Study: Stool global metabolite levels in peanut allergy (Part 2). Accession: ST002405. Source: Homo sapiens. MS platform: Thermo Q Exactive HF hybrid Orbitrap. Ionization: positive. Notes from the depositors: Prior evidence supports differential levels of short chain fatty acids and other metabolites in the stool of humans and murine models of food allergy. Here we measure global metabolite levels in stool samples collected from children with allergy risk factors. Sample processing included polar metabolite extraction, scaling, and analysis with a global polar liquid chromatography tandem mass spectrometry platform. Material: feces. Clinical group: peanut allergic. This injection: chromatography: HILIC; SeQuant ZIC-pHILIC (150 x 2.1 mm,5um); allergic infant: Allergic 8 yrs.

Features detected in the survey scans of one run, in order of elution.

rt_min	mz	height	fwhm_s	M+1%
8.55	150.076	4.4e5	26	-
8.55	226.107	3.8e5	23	-
8.55	256.119	3.4e5	35	-
8.55	84.045	3.2e5	13	-
8.55	248.114	2.6e5	37	-
8.55	231.116	2.5e5	29	-
8.55	216.124	2.3e5	15	-
8.55	290.122	1.9e5	21	-
8.55	97.029	1.8e5	26	-
8.55	420.146	1.7e5	15	-
8.55	296.135	1.6e5	34	-
8.55	254.112	1.5e5	16	-
8.55	321.143	1.2e5	11	-
8.55	245.187	1.2e5	7	-
8.55	140.071	1.1e5	10	-
8.57	139.059	4.5e5	13	-
8.57	226.108	4.3e5	21	-
8.57	256.117	4.2e5	22	-
8.57	178.108	3.7e5	27	-
8.57	150.113	2.9e5	14	-
8.57	98.061	2.8e5	12	-
8.57	272.135	2.8e5	30	-
8.57	466.170	2.7e5	19	-
8.57	220.118	2.7e5	20	-
8.57	234.076	1.7e5	37	-
8.57	262.130	1.5e5	42	-
8.57	228.133	1.4e5	16	-
8.57	310.166	1.3e5	10	-
8.57	260.054	1.2e5	23	-
8.57	325.158	1.2e5	21	-
8.57	328.168	1.2e5	26	-
8.57	277.177	1.1e5	18	-
8.59	244.091	5.3e5	12	11
8.59	261.182	2.6e5	17	-
8.59	631.123	1.9e5	14	-
8.59	245.160	1.7e5	36	-
8.59	290.125	1.3e5	29	-
8.59	90.056	1.1e5	10	-
8.62	156.077	3.8e5	11	-
8.62	200.103	2.9e5	18	-
8.62	289.138	2.7e5	38	-
8.62	186.087	2.4e5	10	-
8.62	209.084	2.0e5	9	-
8.62	314.146	1.7e5	25	-
8.62	198.196	1.5e5	7	-
8.62	205.119	1.4e5	18	-
8.62	277.174	1.3e5	20	-
8.62	197.093	1.2e5	13	-
8.62	210.076	1.2e5	19	-
8.62	231.134	1.2e5	26	-
8.62	251.102	1.2e5	16	-
8.64	166.087	6.4e5	8	-
8.64	228.087	6.4e5	16	13
8.64	123.056	4.3e5	6	-
8.64	172.072	4.0e5	14	-
8.64	112.051	3.6e5	16	-
8.64	261.179	2.4e5	17	-
8.64	171.077	1.8e5	8	-
8.64	139.051	1.7e5	7	-
8.64	345.128	1.6e5	18	-
8.64	231.118	1.6e5	9	-
8.64	132.075	1.2e5	10	-
8.66	228.086	4.0e5	17	-
8.66	176.128	2.5e5	17	-
8.66	175.023	1.6e5	17	-
8.66	180.087	1.5e5	38	-
8.66	231.135	1.5e5	14	-
8.66	274.093	1.5e5	18	-
8.66	236.150	1.5e5	15	-
8.66	259.130	1.4e5	28	-
8.66	302.209	1.4e5	12	-
8.66	99.045	1.3e5	25	-
8.66	331.236	1.3e5	14	-
8.66	205.118	1.2e5	14	-
8.66	248.094	1.1e5	14	-
8.68	277.091	6.0e5	39	-
8.68	190.083	5.9e5	17	-
8.68	208.118	5.6e5	16	-
8.68	256.130	5.3e5	16	17
8.68	200.092	4.9e5	17	-
8.68	288.109	3.4e5	50	-
8.68	84.045	3.1e5	22	-
8.68	206.138	2.5e5	12	-
8.68	247.130	2.5e5	38	-
8.68	214.091	2.4e5	37	-
8.68	209.085	2.3e5	7	-
8.68	224.112	2.3e5	18	-
8.68	198.088	2.2e5	12	-
8.68	296.132	2.0e5	34	-
8.68	81.054	1.8e5	8	-
8.68	270.099	1.7e5	25	-
8.68	274.090	1.7e5	19	-
8.68	227.139	1.4e5	23	-
8.68	222.134	1.3e5	13	-
8.68	302.206	1.3e5	19	-
8.68	236.149	1.2e5	12	-
8.71	256.128	6.9e5	14	13
8.71	184.108	4.2e5	12	-
8.71	127.077	3.8e5	19	-
8.71	127.025	3.7e5	6	-
